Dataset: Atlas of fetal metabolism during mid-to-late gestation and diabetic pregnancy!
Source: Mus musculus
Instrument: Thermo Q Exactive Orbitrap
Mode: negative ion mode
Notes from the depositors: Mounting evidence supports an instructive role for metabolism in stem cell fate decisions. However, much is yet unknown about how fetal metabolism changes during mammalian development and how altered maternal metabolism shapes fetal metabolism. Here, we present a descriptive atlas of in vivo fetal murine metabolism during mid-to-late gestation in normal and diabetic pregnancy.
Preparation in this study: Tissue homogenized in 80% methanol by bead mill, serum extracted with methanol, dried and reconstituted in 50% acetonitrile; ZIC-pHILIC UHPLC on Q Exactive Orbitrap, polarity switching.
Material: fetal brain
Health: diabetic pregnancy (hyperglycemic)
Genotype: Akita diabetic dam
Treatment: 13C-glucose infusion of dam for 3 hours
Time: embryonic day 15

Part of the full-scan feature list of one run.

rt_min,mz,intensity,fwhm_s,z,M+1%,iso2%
18.20,546.8225,1.8e5,31,-,-,-
18.20,632.7891,1.6e5,24,1,12,-
18.20,738.7534,1.3e5,24,-,-,-
18.20,908.7036,8.8e4,24,-,-,-
18.20,314.8987,8.5e4,31,-,-,-
18.20,453.8483,8.4e4,24,-,-,-
18.20,122.9802,8.4e4,10,-,-,-
18.20,526.8254,8.0e4,24,-,-,-
18.20,802.7376,7.9e4,21,-,-,-
18.20,401.3682,7.8e4,27,-,-,-
18.20,696.7730,6.9e4,17,-,-,-
18.20,732.0895,6.4e4,21,-,-,-
18.20,789.4003,5.2e4,17,-,-,-
18.20,643.7933,4.5e4,24,-,-,-
18.20,560.3139,4.3e4,21,2,58,-
18.20,613.2957,4.1e4,24,-,-,-
18.20,866.7122,3.7e4,21,-,-,-
18.20,719.2600,3.6e4,17,-,-,-
18.20,758.7489,3.4e4,27,-,-,-
18.20,772.2417,3.3e4,17,-,-,-
18.20,788.7330,2.9e4,14,-,-,-
18.20,621.7889,2.6e4,24,-,-,-
18.20,472.8476,2.5e4,27,-,-,-
18.20,91.6374,1.9e4,17,-,-,-
18.20,184.9373,1.8e4,14,-,-,-
18.20,96.9833,1.8e4,362,-,-,-
18.20,94.9545,1.7e4,103,-,-,-
18.26,665.7761,2.6e5,24,1,14,-
18.26,930.6865,2.5e5,24,1,12,-
18.26,559.8120,2.3e5,24,1,11,-
18.26,579.8077,2.2e5,24,1,15,-
18.26,685.7708,1.8e5,24,-,-,-
18.26,100.9949,1.7e5,21,-,-,-
18.26,101.0107,1.5e5,21,-,-,-
18.26,134.9840,1.5e5,41,-,-,-
18.26,771.7399,1.4e5,21,-,-,-
18.26,654.7847,1.2e5,24,-,-,-
18.26,123.0018,1.0e5,17,-,-,-
18.26,791.7360,9.0e4,24,-,-,-
18.26,368.3822,8.9e4,24,2,50,-
18.26,877.7039,7.3e4,17,1,37,-
18.26,844.7195,6.8e4,24,-,-,-
18.26,760.7480,6.5e4,24,-,-,-
18.26,683.4370,6.4e4,17,-,-,-
18.26,897.7023,5.7e4,21,-,-,-
18.26,82.9730,5.2e4,21,-,-,-
18.26,754.0793,4.7e4,21,-,-,-
18.26,165.9719,4.4e4,28,-,-,-
18.26,666.2782,4.3e4,24,2,86,-
18.26,983.6679,4.2e4,17,-,-,-
18.26,101.9793,4.0e4,45,-,-,-
18.26,686.2738,3.6e4,21,-,-,-
18.26,580.3098,3.2e4,24,2,105,-
18.26,122.9723,2.9e4,18,-,-,-
18.26,228.9688,2.7e4,14,-,-,-
18.26,164.9766,2.7e4,21,-,-,-
18.26,950.6838,2.7e4,14,-,-,-
18.26,838.0541,2.7e4,14,-,-,-
18.26,144.9933,2.5e4,38,-,-,-
18.26,919.6927,2.2e4,14,-,-,-
18.26,633.2921,2.2e4,21,2,90,-
18.26,293.9187,2.1e4,31,-,-,-
18.26,204.9693,1.9e4,18,-,-,-
18.26,79.8633,1.5e4,14,-,-,-
18.31,145.9819,2.6e5,24,-,-,-
18.31,100.0001,1.6e5,28,-,-,-
18.31,484.8486,1.2e5,34,-,-,-
18.31,378.8845,1.0e5,34,-,-,-
18.31,277.9236,1.0e5,34,-,-,-
18.31,268.9235,9.2e4,35,-,-,-
18.31,182.9548,8.4e4,141,-,-,-
18.31,160.9633,7.8e4,34,-,-,-
18.31,237.9311,6.8e4,31,-,-,-
18.31,178.9741,5.7e4,41,-,-,-
18.31,124.0000,5.4e4,31,-,-,-
18.31,143.0310,5.2e4,31,-,-,-
18.31,356.9025,5.0e4,31,-,-,-
18.31,746.7457,4.8e4,27,-,-,-
18.31,590.8129,4.6e4,24,-,-,-
18.31,767.4101,4.4e4,14,-,-,-
18.31,749.7590,4.3e4,17,-,-,-
18.31,440.8844,3.8e4,34,-,-,-
18.31,813.7302,3.8e4,21,-,-,-
18.31,81.9895,3.7e4,31,-,-,-
18.31,99.0412,3.6e4,31,-,-,-
18.31,655.2852,3.4e4,21,-,-,-
18.31,644.7832,3.0e4,20,-,-,-
18.31,141.0211,3.0e4,24,-,-,-
18.31,253.9262,2.9e4,24,-,-,-
18.31,855.7216,2.5e4,21,-,-,-
18.31,292.9080,2.4e4,38,-,-,-
18.31,716.7531,2.2e4,24,-,-,-
18.31,145.0198,2.2e4,28,-,-,-
18.31,822.7501,2.0e4,17,-,-,-
18.37,96.9867,2.0e5,24,-,-,-
18.37,200.9560,1.7e5,55,-,-,-
18.37,100.9576,1.6e5,14,-,-,-
18.37,100.9739,1.3e5,14,-,-,-
18.37,182.8985,8.5e4,41,-,-,-
18.37,122.9520,8.3e4,24,-,-,-
18.37,122.9707,7.7e4,24,-,-,-
18.37,673.7626,7.6e4,18,-,-,-
18.37,726.7452,7.6e4,14,-,-,-
18.37,640.7764,6.6e4,14,-,-,-
18.37,246.9414,6.5e4,21,-,-,-
18.37,693.7586,5.8e4,18,-,-,-
18.37,147.9612,5.5e4,24,-,-,-
18.37,662.7706,4.6e4,27,-,-,-
18.37,122.9697,4.4e4,28,-,-,-
18.37,779.7272,4.2e4,14,-,-,-
18.37,100.9980,4.0e4,21,-,-,-
18.37,188.9468,4.0e4,21,-,-,-
18.37,188.9113,4.0e4,21,-,-,-
18.37,183.0236,3.9e4,21,-,-,-
18.37,140.9322,3.3e4,28,-,-,-
18.37,724.7695,3.2e4,21,-,-,-
18.37,84.9892,3.1e4,31,-,-,-
18.37,184.8992,3.0e4,18,-,-,-
18.37,166.8988,3.0e4,21,-,-,-
18.37,122.9602,2.9e4,28,-,-,-
18.37,166.9486,2.9e4,14,-,-,-
18.37,166.9341,2.8e4,34,-,-,-
18.37,99.0048,2.7e4,38,-,-,-
18.37,184.8948,2.7e4,24,-,-,-
18.37,905.6888,2.7e4,17,-,-,-
18.37,704.7612,2.5e4,24,-,-,-
18.37,140.9589,2.4e4,28,-,-,-
18.37,100.9909,2.4e4,24,-,-,-
18.37,184.9749,2.0e4,17,-,-,-
18.37,184.9407,1.9e4,21,-,-,-
18.37,131.9663,1.9e4,14,-,-,-
18.37,250.9387,1.9e4,14,-,-,-
18.37,190.9535,1.8e4,18,-,-,-
18.37,241.2163,1.7e4,79,-,-,-
18.37,261.1486,1.6e4,38,-,-,-
18.43,408.8534,2.6e5,14,-,-,-
18.43,355.8715,2.1e5,14,-,-,-
18.43,375.8676,1.6e5,14,-,-,-
18.43,628.7679,1.6e5,14,-,-,-
18.43,840.6964,1.4e5,14,-,-,-
18.43,620.7811,9.3e4,18,-,-,-
18.43,122.9293,8.3e4,28,-,-,-
18.43,587.7945,7.9e4,14,1,25,-
18.43,946.6603,7.8e4,11,-,-,-
18.43,567.7994,7.3e4,14,-,-,-
18.43,187.9539,4.9e4,24,-,-,-
18.43,188.8682,3.6e4,24,-,-,-
18.43,114.9997,3.4e4,72,-,-,-
18.43,376.8658,1.9e4,31,-,-,-
18.43,185.1534,1.5e4,24,-,-,-
18.49,456.8327,1.8e5,18,-,-,-
18.49,522.8040,1.4e5,18,-,-,-
18.49,363.8586,1.1e5,14,-,-,-
18.49,100.9877,9.4e4,21,-,-,-
18.49,562.7968,8.3e4,14,-,-,-
18.49,500.8226,7.5e4,14,-,-,-
18.49,122.9822,4.0e4,24,-,-,-
18.49,372.8768,3.5e4,14,-,-,-
18.49,100.9890,3.0e4,34,-,-,-
18.55,366.8425,2.2e5,17,-,-,-
18.55,288.8947,1.6e5,21,-,-,-
18.55,246.9029,6.4e4,21,-,-,-
18.55,146.9850,2.5e4,31,-,-,-
18.55,253.9050,2.4e4,14,-,-,-
18.61,448.7879,2.5e5,14,-,-,-
18.61,178.9326,8.0e4,38,-,-,-
18.61,426.8062,7.8e4,14,-,-,-
18.61,187.9329,7.3e4,27,-,-,-
18.61,328.8481,6.1e4,20,-,-,-
18.61,388.8506,4.5e4,14,-,-,-
18.61,266.9128,4.0e4,21,-,-,-
18.61,282.9021,2.9e4,17,-,-,-
18.66,304.8684,2.3e5,34,-,-,-
18.66,464.7616,1.8e5,17,-,-,-
18.66,382.8166,1.7e5,20,-,-,-
18.66,161.9560,1.1e5,38,-,-,-
18.66,564.7177,8.2e4,13,-,-,-
18.66,183.0300,7.5e4,31,-,-,-
18.66,216.9296,6.4e4,38,-,-,-
18.66,466.7599,4.7e4,13,-,-,-
18.66,384.8145,4.2e4,14,-,-,-
18.66,306.8664,4.1e4,34,-,-,-
18.66,138.9840,3.6e4,34,-,-,-
18.66,520.7269,3.5e4,41,-,-,-
18.66,406.8222,2.6e4,24,-,-,-
18.66,125.0028,1.8e4,27,-,-,-
18.72,398.7903,1.5e5,38,-,-,-
18.72,442.7803,1.2e5,34,-,-,-
18.72,404.8243,1.1e5,27,-,-,-
18.72,160.9690,7.7e4,17,-,-,-
18.72,158.9487,5.1e4,38,-,-,-
18.72,504.7802,4.7e4,27,-,-,-
18.72,360.8347,3.9e4,31,-,-,-
18.72,602.6730,3.8e4,27,-,-,-
18.72,642.6919,3.3e4,48,-,-,-
18.72,536.7008,2.7e4,41,-,-,-
18.78,480.7356,1.4e5,45,-,-,-
18.78,580.6917,7.6e4,51,-,-,-
18.78,116.9698,7.4e4,27,-,-,-
18.78,542.7356,5.4e4,24,-,-,-
